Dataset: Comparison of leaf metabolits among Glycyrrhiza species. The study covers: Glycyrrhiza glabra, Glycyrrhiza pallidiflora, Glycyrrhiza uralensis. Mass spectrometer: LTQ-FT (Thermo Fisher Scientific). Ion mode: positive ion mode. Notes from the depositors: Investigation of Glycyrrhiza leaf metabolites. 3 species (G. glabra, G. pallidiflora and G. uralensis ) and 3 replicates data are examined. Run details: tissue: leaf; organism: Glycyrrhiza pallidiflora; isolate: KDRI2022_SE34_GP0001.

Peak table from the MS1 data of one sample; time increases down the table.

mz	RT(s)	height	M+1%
395.059	1113	1.9e4	-
380.032	1114	4.6e4	-
811.419	1114	4.4e4	-
377.042	1115	3.5e4	11
332.134	1117	2.0e4	-
433.168	1117	1.8e4	-
395.095	1121	2.3e4	-
380.032	1122	5.3e4	-
309.999	1124	3.8e4	-
271.188	1124	1.9e4	-
235.177	1128	4.7e4	-
379.039	1129	2.5e4	-
390.103	1131	6.3e4	13
380.032	1131	5.1e4	-
303.142	1131	3.5e4	-
378.026	1131	3.3e4	-
395.048	1131	2.6e4	-
281.160	1131	2.2e4	-
767.129	1132	6.0e4	29
373.077	1132	5.8e4	15
762.173	1132	2.9e4	30
675.212	1132	2.6e4	23
298.186	1132	2.5e4	-
271.188	1142	2.0e4	-
380.032	1145	5.3e4	-
379.063	1147	1.9e4	-
751.134	1150	2.0e4	-
374.108	1152	2.3e4	-
380.032	1153	5.2e4	24
309.998	1153	5.0e4	-
469.354	1153	2.0e4	-
308.001	1154	6.0e4	-
379.064	1154	2.8e4	24
611.288	1154	1.9e4	-
595.145	1156	8.3e4	39
307.081	1156	4.9e4	15
617.127	1156	2.0e4	-
235.181	1159	9.4e4	-
469.354	1161	1.9e4	-
303.108	1163	7.8e4	22
